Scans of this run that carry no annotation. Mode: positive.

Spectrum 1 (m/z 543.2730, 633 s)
117.0945:48 117.9600:18 118.0975:17 192.1038:17 244.1657:17 379.1687:25 451.2372:45 461.2683:26 463.2676:100 464.2505:62 484.2188:32 502.1382:21 502.3081:34 502.3241:45

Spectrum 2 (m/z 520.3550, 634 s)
129.0745:34 246.0954:27 247.0951:27 281.0579:33 289.1954:31 316.2789:100 333.2477:39 339.0561:58 367.9615:27 397.1293:89 419.0916:26 437.5126:35 449.3807:26 480.1560:50

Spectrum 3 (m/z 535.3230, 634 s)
80.9591:57 116.9329:56 341.0201:78 443.9536:56 455.3553:38 474.3718:60 474.7686:44 489.2560:74 489.3104:100 490.0358:35 490.3207:56 492.3923:69 496.3465:75 516.3365:64

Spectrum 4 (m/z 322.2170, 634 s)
81.0720:16 98.9845:45 107.0517:40 117.9650:85 123.1181:17 133.1055:22 177.1688:33 203.1932:19 204.1080:19 263.1243:18 265.0173:23 305.2229:85 308.2286:17 322.2205:100

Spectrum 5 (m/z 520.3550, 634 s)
152.0446:37 164.0535:52 202.1691:43 233.0826:36 267.1726:33 319.1656:33 324.2409:43 328.8188:33 376.1159:36 377.2863:47 397.1339:44 438.1556:100 502.3659:47 503.3218:63

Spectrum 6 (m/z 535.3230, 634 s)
80.0531:4 89.0619:4 133.0812:4 278.9500:5 335.2585:4 341.3045:4 366.6514:4 413.8153:6 459.8172:4 461.7709:6 475.2708:6 490.3330:5 495.1885:5 535.3293:100

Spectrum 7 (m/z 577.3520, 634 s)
577.3712:100 577.4261:3

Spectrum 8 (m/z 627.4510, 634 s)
85.0999:14 89.0601:99 133.0882:100 169.1956:20 177.1120:28 213.2154:6 233.0745:6 257.2451:20 283.1830:11 305.2554:6 309.1699:17 325.1124:20 446.2831:6 454.7704:6

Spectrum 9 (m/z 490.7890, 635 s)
69.0674:54 89.0640:100 133.0815:72 234.9901:77 245.2270:82 246.8903:54 295.0765:82 301.1436:72 319.2178:74 347.1204:72 375.2995:62 401.2669:100 433.2754:79 466.7389:59

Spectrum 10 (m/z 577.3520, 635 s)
89.0587:100

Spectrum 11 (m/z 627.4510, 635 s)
71.0869:5 89.0579:25 89.0655:16 117.0935:6 133.0859:100 134.0954:9 177.1111:22 213.2193:7 257.2440:7 299.2643:5 327.2109:4 502.1094:5 592.3633:6 608.1337:6

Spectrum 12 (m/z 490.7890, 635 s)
80.0517:45 89.0590:38 158.1083:100 263.1737:39 298.3219:29 302.2152:30 385.7147:34 391.2140:33 391.2896:33 409.1752:30 409.2508:30 428.4250:33 465.2965:64 487.0739:26

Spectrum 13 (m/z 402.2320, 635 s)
73.0301:46 81.0676:41 89.0597:100 133.0816:75 155.0965:42 165.0882:53 193.0913:56 221.1124:42 243.1411:46 325.3049:98 326.1416:42 344.1558:61 361.2144:81 372.1216:41

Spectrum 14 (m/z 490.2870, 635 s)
182.1644:100

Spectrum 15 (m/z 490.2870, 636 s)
490.3101:100 490.3726:1

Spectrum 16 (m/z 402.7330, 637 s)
89.0588:74 121.1043:54 179.1382:64 182.0262:72 212.0978:54 221.1346:62 248.0811:67 271.1527:90 281.1878:100 321.2097:79 321.2275:67 348.1870:56 363.1986:69 363.2276:82

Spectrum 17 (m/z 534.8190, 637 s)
94.0255:54 177.1166:70 209.0852:46 224.9977:63 269.1046:43 269.2562:43 305.2383:59 363.1676:67 372.2090:52 380.3244:100 400.2557:65 405.2931:52 452.7632:56 495.3125:89

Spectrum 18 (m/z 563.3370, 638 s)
102.0706:11 115.0801:7 147.1001:12 176.1312:7 261.0991:9 395.1854:9 399.1311:7 415.2645:9 441.8193:10 445.3159:8 475.2861:9 522.3358:7 546.4839:13 563.3414:100

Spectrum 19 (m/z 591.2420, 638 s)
165.1152:24 169.1089:100 206.0806:52 232.1230:24 249.0932:40 270.1946:27 292.2823:40 317.2880:27 392.2551:28 398.1717:26 471.2422:30 516.0163:58 531.3159:27 545.4354:62

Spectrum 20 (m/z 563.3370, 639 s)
69.0680:48 140.0698:46 265.1519:100 425.2482:58 441.7975:48 473.9167:82 479.2997:58 499.3368:48 501.2930:54 521.5190:50 523.3594:90 526.2354:48 532.4323:48 544.6478:86

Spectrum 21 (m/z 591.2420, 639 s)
94.0460:36 103.0740:29 140.0630:30 140.0737:55 257.1431:24 337.2058:31 355.2882:27 430.1882:44 481.2263:27 498.7992:49 529.4204:65 545.4218:30 550.9906:29 591.2355:100

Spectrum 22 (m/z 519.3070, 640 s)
93.0712:81 116.0689:63 181.0524:88 189.1651:72 247.0997:77 305.2178:68 361.3521:83 397.1200:69 397.1343:100 397.1822:74 422.2098:65 439.2513:56 457.3025:92 479.0359:70

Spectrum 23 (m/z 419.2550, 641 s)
81.0704:23 83.0873:12 85.0651:27 85.0745:12 109.0648:21 109.0710:25 127.0769:19 141.0931:41 159.0479:11 187.0459:29 187.0974:22 378.2221:11 387.2644:100 419.2530:25

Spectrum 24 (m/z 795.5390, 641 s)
315.0472:2 320.1981:3 371.2217:3 528.8966:2 584.1290:2 655.8246:3 657.7083:6 681.0754:3 683.0615:2 713.1271:2 733.2498:5 755.1307:3 761.4791:2 795.5468:100

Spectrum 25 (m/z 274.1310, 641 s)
100.1174:19 159.1197:13 179.0452:13 205.1103:26 206.1780:12 243.0947:21 245.1182:34 246.1342:30 259.1252:18 259.1371:100 260.1245:12 260.1704:24 263.1127:13 274.1323:29

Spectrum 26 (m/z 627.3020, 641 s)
109.1043:55 167.1194:52 210.0867:55 249.0871:57 253.1066:93 280.1528:57 367.3796:68 401.1556:89 415.2628:98 435.2098:64 512.2457:52 519.8229:100 547.1739:57 586.4503:64

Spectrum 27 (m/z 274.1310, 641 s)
67.0488:28 96.9447:42 121.1066:33 147.1248:64 175.1241:29 203.0677:29 223.1594:32 234.1590:39 245.1190:81 246.1247:42 256.2710:39 259.1310:88 259.1434:100 260.1328:39

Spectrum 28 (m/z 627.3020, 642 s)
110.0330:84 270.2232:72 302.2512:100 331.1947:69 349.2162:97 370.1913:72 523.1923:91 544.8289:69 554.4117:81 569.1155:91 581.1627:75 583.2139:72 610.3131:69 617.8414:78

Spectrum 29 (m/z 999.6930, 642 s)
436.9786:10 681.5366:7 813.4370:4 815.6106:4 870.2794:7 877.8882:5 884.4990:8 895.4657:5 901.5921:6 920.8405:5 933.4819:5 981.9861:6 988.8285:4 999.6964:100

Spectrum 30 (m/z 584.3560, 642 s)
189.1349:16 305.1409:15 321.1070:15 342.2381:14 358.0993:13 379.9280:28 395.2828:27 459.3163:16 497.8225:15 524.3129:22 525.2911:14 564.9789:17 567.2947:15 584.3613:100

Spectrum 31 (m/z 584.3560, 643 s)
73.0493:33 178.9352:29 229.0898:71 251.1645:31 265.1728:63 299.2139:100 363.8693:40 376.8755:31 424.2814:54 437.2942:44 445.2290:34 545.3293:39 552.8570:36 556.2692:33

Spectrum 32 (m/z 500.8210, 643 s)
116.0833:84 163.0836:47 167.1370:49 179.1530:60 206.0943:89 222.1543:62 311.8457:53 319.1323:87 330.2079:100 347.2113:47 379.1505:93 390.1860:62 403.1208:53 467.3267:51

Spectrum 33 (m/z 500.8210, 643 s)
59.0502:49 99.0858:34 201.1329:36 205.1493:36 251.1463:34 269.1924:38 303.2114:48 319.1561:42 379.1613:41 379.1749:100 413.2928:37 441.3542:36 443.4284:41 483.2969:77

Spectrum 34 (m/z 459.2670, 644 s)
201.1704:30 247.9650:36 256.2895:35 261.1716:36 306.2260:32 326.9115:30 374.3163:100 391.2745:33 399.3041:33 401.2242:50 415.2818:32 418.2335:32 419.3230:36 442.3698:42

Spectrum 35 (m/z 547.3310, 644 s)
189.8316:71 235.1543:67 281.0200:51 307.1085:53 319.2185:76 344.9248:71 379.1606:78 384.0343:100 386.2817:67 421.2143:51 458.0075:78 461.2495:76 511.3301:61 511.8347:69

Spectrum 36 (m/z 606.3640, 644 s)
276.2105:28 305.2516:95 315.2059:29 390.1473:100 406.2693:32 440.3214:25 442.9863:31 448.9664:33 463.2365:48 524.1105:41 548.3306:36 569.3287:25 584.3382:43 588.3151:28

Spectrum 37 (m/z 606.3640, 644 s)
233.1609:23 327.2134:40 345.2401:18 385.1707:17 480.9117:17 507.2336:16 522.3154:17 532.3625:15 545.3733:15 561.1732:15 561.3168:14 564.4536:19 588.3470:15 606.3683:100

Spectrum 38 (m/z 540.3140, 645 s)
103.0725:61 127.0345:64 131.0686:70 133.1046:85 191.1255:79 227.2135:97 235.1149:64 313.1530:76 319.2365:73 343.1783:73 417.2931:100 430.2204:85 453.7939:70 522.4527:79

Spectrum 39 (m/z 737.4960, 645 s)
123.1182:84 223.1001:65 384.1902:100 442.7355:89 467.2893:57 495.7664:73 581.7751:57 587.3650:57 600.5066:59 623.3674:62 667.9801:59 694.1656:62 700.4651:57 719.3498:70

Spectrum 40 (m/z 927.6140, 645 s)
108.0568:6 276.0984:8 311.0668:5 466.2928:10 490.1952:18 572.9366:4 587.3334:4 813.8994:4 864.6314:7 870.4297:6 881.4977:4 912.4312:5 919.3929:5 927.6124:100

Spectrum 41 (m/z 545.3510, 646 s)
216.1898:40 255.0997:40 272.2582:49 279.1974:51 305.1662:47 359.2337:42 385.3362:42 402.0143:40 419.3031:53 421.2329:45 443.0123:60 486.3872:45 502.3695:47 504.3265:100

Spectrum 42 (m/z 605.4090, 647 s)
201.0604:67 250.2638:37 272.2082:76 292.1394:46 403.2909:56 403.7625:100 407.3795:36 460.3237:47 482.1442:42 523.2725:55 554.3820:76 569.3265:51 570.8708:65 591.6211:49

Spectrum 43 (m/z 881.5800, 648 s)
226.9506:5 501.2694:13 501.3953:5 511.1129:9 519.3760:6 553.3073:6 569.2488:5 647.1846:6 676.8017:5 800.2227:5 814.0358:5 837.4016:5 840.5526:5 881.5810:100

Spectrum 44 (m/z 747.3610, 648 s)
177.1734:7 219.1463:12 265.0562:6 385.1818:61 387.8980:6 503.8146:6 580.1588:8 658.8909:8 663.1112:7 665.1320:13 665.1633:7 670.3686:7 729.1846:9 747.3699:100

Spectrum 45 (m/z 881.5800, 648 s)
385.1636:4 545.1574:2 620.3077:3 639.5509:3 662.0725:3 682.9031:7 729.8411:2 747.3456:2 760.4570:3 763.3322:2 786.2514:4 842.2986:2 863.6284:4 881.5906:100

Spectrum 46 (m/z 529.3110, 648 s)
187.1425:41 319.1362:75 343.2280:31 353.1678:31 361.2304:31 375.2834:52 399.2104:30 411.2558:28 437.0401:44 445.3036:44 447.1514:100 447.4348:42 488.1187:43 489.2062:33

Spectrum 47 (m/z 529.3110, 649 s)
201.0836:41 256.2378:61 302.2580:41 319.1393:92 365.1317:48 385.1809:46 403.1226:54 403.1479:41 429.1473:77 448.1551:41 449.1490:48 483.7790:100 485.2306:44 488.3161:46

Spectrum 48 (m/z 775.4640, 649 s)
307.2377:38 386.1752:47 447.7616:51 480.2072:87 495.6792:100 497.3960:47 531.8098:41 572.2036:49 577.1700:51 597.1171:43 624.3915:45 675.0084:47 693.9453:66 718.8830:41

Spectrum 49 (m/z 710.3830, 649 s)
102.0716:2 228.1749:2 233.1922:3 301.0630:3 374.2384:2 385.1808:4 443.1632:3 470.1657:2 531.6676:2 541.8099:2 572.4340:2 636.1506:3 671.3422:2 710.3874:100

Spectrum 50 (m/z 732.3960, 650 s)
121.0680:2 133.0853:3 162.1184:2 175.1304:4 351.1511:2 426.1803:2 507.2602:2 585.3179:3 625.7126:3 644.8711:4 662.6533:3 696.3577:4 703.1686:3 732.4044:100

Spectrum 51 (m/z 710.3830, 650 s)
386.1819:2 432.3488:1 454.2921:2 471.1576:2 493.2645:2 535.2236:1 579.7167:2 601.3649:2 607.1671:2 625.4142:2 629.1569:1 638.4338:2 651.3112:2 710.3907:100

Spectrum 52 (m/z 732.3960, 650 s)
112.1178:2 177.1089:2 321.1959:1 419.7254:1 439.1346:1 447.1451:1 468.7664:1 554.3313:1 582.6993:2 614.3671:2 652.3478:2 684.4311:1 705.8937:1 732.4034:100

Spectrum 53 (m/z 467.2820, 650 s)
385.1790:100 386.1818:18

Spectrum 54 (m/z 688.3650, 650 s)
239.1563:75 322.2249:57 389.2048:57 436.2545:85 459.2778:65 483.9107:65 490.5457:68 490.9288:50 524.0518:45 568.1510:85 608.1005:50 645.8497:100 674.0314:68 674.4126:57

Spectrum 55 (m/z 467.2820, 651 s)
385.1788:100 386.1843:24

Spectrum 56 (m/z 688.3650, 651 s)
161.1179:80 347.1669:47 349.2726:51 387.1812:60 392.9936:100 396.2385:49 463.2756:62 470.1654:60 472.2452:47 544.1880:49 589.0428:51 648.1481:56 660.1261:55 668.0594:62

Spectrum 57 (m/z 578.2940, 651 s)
105.0816:60 298.1019:42 331.1797:88 347.1856:39 353.1822:79 355.4188:49 397.2573:44 414.1970:46 474.2713:65 503.2763:100 518.7609:82 527.8008:74 537.3606:40 548.3162:70

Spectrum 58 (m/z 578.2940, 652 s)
111.0393:76 331.1686:71 415.3201:100 425.2067:84 497.1019:57 526.2869:94

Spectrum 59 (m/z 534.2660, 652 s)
105.0709:26 155.1477:23 181.1035:24 259.1141:25 352.3593:100 379.8007:52 392.7972:37 408.2509:22 417.2485:25 428.2209:38 439.1645:23 443.2923:25 482.2572:35 493.2440:27

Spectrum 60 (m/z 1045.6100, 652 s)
449.3553:56 544.2739:46 667.2908:49 692.3926:64 786.9724:72 828.6411:56 840.6231:46 844.1158:51 877.0281:100 965.4906:64 997.0242:87 1007.0377:77 1009.5440:54 1028.5806:54

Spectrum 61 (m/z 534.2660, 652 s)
112.1138:27 126.0712:20 141.0553:21 185.1166:34 209.1627:38 319.2815:36 352.3420:37 352.3583:86 352.3786:100 435.2813:34 460.7361:43 463.2542:27 491.3101:21 494.2332:30

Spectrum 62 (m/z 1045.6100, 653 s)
480.8777:56 626.2936:54 689.8766:49 710.3761:49 737.3055:85 812.7421:71 857.2249:100 919.8177:46 921.9348:71 977.3995:83 990.1313:51 990.2906:83 1004.9980:61 1014.4705:49

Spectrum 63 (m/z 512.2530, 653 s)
77.0423:45 137.0734:100 233.1677:47 256.2603:86 256.2723:60 319.2259:47 351.2398:49 382.2390:70 407.8427:62 409.2109:47 431.2691:60 447.2167:70 485.3229:51 508.6944:70

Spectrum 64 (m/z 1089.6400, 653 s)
100.1123:59 421.1776:46 529.9672:80 725.4168:49 729.7396:49 827.7748:85 905.4427:44 933.5714:71 952.9107:68 998.0876:46 1005.4373:49 1045.3618:46 1049.0801:100 1062.2457:49

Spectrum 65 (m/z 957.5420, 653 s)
214.1170:2 251.8055:2 263.1590:2 379.1623:2 424.8206:2 545.3882:2 665.6196:2 816.6119:3 843.0128:3 849.9471:3 866.9788:2 891.8661:3 941.6193:3 957.5561:100

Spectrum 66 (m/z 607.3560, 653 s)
239.0382:73 253.1623:59 287.0857:55 324.1899:55 349.7633:77 365.1083:57 372.2053:59 379.1696:57 409.1258:68 468.3087:61 550.7601:55 564.3255:55 576.3023:100 578.7932:55

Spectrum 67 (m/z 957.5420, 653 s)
215.1179:1 364.8885:1 763.3804:1 773.2546:1 778.3716:1 796.4182:1 834.2173:1 836.2487:1 875.8547:1 885.6574:2 902.7951:1 921.5494:1 939.4042:1 957.5355:100

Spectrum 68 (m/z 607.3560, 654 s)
93.0690:40 117.0514:60 148.9294:51 227.0971:49 347.2305:63 380.2459:44 385.1756:100 417.0018:61 465.3983:93 515.9702:49 539.3647:70 578.3120:79 596.8391:53 597.0444:51

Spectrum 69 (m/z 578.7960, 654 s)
105.0746:44 284.1442:91 301.0835:100 303.1299:48 321.1712:50 322.2904:87 379.2986:46 385.1836:46 419.3195:46 435.2236:57 462.5019:87 469.0969:50 523.2621:67 569.2057:46

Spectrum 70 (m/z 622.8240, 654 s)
125.0583:29 135.1189:29 241.1369:32 273.1308:43 298.3012:26 321.9713:43 383.1951:26 385.1884:100 386.1795:48 397.7185:90 523.2905:27 523.3101:44 568.2902:29 614.3138:27

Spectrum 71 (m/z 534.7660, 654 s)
155.0688:37 163.0001:53 250.1461:37 287.1546:73 288.1536:42 363.2762:42 378.1769:45 378.2450:100 386.3374:39 411.8119:35 434.1789:48 463.3044:50 517.4928:53 523.3198:44

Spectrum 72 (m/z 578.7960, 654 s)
152.1089:37 218.0581:38 285.1936:60 353.1835:47 353.6847:44 369.0446:41 386.1896:55 415.3288:59 466.0221:49 525.7928:88 526.3025:100 526.7724:38 537.2838:38 553.3052:40

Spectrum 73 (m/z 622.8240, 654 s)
123.9449:50 150.1403:47 255.2329:61 287.1472:47 294.1477:43 340.1737:47 349.2825:51 385.1698:53 385.1879:60 400.1199:40 483.3439:41 542.1193:51 578.8784:80 605.3560:100

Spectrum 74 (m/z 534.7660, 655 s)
83.0864:12 83.0899:24 193.0160:15 210.1481:14 266.0963:37 273.1396:33 317.0502:20 331.0131:18 350.2541:12 368.1150:15 473.2591:12 477.2242:14 517.5178:13 534.7723:100

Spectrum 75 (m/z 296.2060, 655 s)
67.0571:28 95.0908:24 102.0976:13 105.0748:15 111.1218:14 183.0764:24 187.1210:14 225.1522:28 256.2654:37 256.2728:21 265.0201:100 281.0534:40 281.0659:35 296.2078:14

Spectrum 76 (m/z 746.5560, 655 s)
133.0881:100 177.1275:15 178.1136:24 339.1452:24 354.2234:37 416.2603:20 426.2164:25 441.2920:19 504.3227:33 547.3337:80 547.3522:35 548.3328:38 729.5543:25 746.5543:41

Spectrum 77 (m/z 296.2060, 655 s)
95.0962:22 171.1091:34 179.0093:19 185.1205:28 207.0379:29 248.9900:100 252.1803:24 256.2716:56 265.0236:72 279.0803:24 281.0522:62 281.0655:25 281.0771:21 296.2057:34

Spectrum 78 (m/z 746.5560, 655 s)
89.0567:32 107.9709:22 133.0865:100 175.1424:52 239.1639:70 309.1935:29 386.2053:25 401.1617:28 423.2981:21 449.1602:24 547.3300:91 548.3478:50 610.9869:37 746.5662:54

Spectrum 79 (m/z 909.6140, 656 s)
133.0906:5 177.1195:4 191.1109:4 221.1383:2 266.1633:2 521.7148:2 541.3806:3 579.3296:3 702.4211:3 721.3582:2 756.3795:2 771.4806:2 847.4680:3 909.6269:100

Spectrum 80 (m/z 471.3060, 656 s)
110.0352:61 163.1534:84 181.0611:100 181.0866:55 228.9566:52 300.2472:64 301.1436:57 313.0626:57 320.2618:52 359.1527:57 365.1256:59 400.2768:68 429.6871:55 431.2467:100

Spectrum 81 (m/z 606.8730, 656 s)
207.1433:51 236.1035:44 272.1380:53 309.1255:89 329.1495:87 452.9949:100 455.3097:53 463.2877:47 481.4446:47 487.1124:49 543.9494:53 563.3382:49 590.3271:51 590.4394:53

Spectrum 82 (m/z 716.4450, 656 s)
133.0845:87 203.1110:71 227.1428:38 353.2345:42 355.2772:45 481.1519:52 534.7859:36 590.1246:35 613.5772:62 646.6259:39 675.3325:35 681.4930:38 695.9929:100 702.8180:38

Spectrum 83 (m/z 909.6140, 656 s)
177.1074:3 265.1753:3 353.0067:3 356.2191:3 376.1731:3 418.2637:4 420.2531:4 548.3147:6 660.8623:7 668.3349:3 797.3974:5 827.4681:3 893.7049:4 909.6150:100

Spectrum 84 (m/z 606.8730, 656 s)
119.9658:63 146.1231:100 246.0909:46 264.1859:35 268.8470:39 269.2531:47 271.1608:44 291.1818:39 342.2159:58 377.0101:37 385.1804:65 409.1217:44 493.7587:42 562.2734:42

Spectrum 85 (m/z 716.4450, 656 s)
103.0737:46 133.0912:44 173.1167:59 347.1038:61 444.7912:65 453.1901:100 459.2155:46 479.1267:46 547.0887:48 597.3746:93 599.3094:46 612.1495:46 630.9731:50 705.4381:65

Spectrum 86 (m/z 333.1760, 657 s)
100.0807:91 109.1004:100 111.1209:73 131.0147:64 162.8690:64 185.8846:64 203.0922:91 223.1031:64 228.0774:70 250.9756:67 276.2576:79 297.2040:88 304.1905:76 315.1937:100

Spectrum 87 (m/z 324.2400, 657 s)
97.0713:30 162.0948:42 185.0180:44 210.1274:27 215.8881:29 218.1641:25 252.1071:25 252.9670:42 265.0141:24 267.0066:27 267.0217:31 268.0014:38 283.0477:100 284.0662:59

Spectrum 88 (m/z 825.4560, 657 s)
300.1487:2 421.2119:2 438.4339:2 497.2815:2 522.1411:2 532.0773:2 608.6779:3 743.3030:2 743.3569:2 781.3990:2 785.2827:2 807.9788:3 810.0223:2 825.4539:100

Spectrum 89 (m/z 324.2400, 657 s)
71.0865:23 87.0483:22 109.1076:32 130.0773:17 136.0522:27 138.0307:28 180.0990:20 246.0154:18 250.9718:39 266.0310:17 279.1266:20 282.2192:26 283.0498:100 283.0627:40

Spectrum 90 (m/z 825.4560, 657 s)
175.1431:5 190.9756:5 347.3297:4 367.2049:8 383.2119:11 492.2754:4 538.8843:7 550.9084:3 645.0751:5 654.2951:4 725.4080:20 744.1805:4 816.4503:5 825.4570:100

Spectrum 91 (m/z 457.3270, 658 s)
107.0891:20 125.0938:17 131.0053:18 147.1200:17 189.1275:20 277.1637:28 289.2269:19 350.1965:20 356.0571:26 376.1947:22 376.3164:31 411.3198:19 417.2466:18 457.3232:100

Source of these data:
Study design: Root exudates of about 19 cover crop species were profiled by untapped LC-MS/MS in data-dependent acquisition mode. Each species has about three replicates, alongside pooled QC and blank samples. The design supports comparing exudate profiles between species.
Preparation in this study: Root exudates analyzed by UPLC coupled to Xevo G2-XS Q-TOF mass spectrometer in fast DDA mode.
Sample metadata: run type: pooled QC
Study: CoverCrop RootExudates LCMS/MS DDA
Accession: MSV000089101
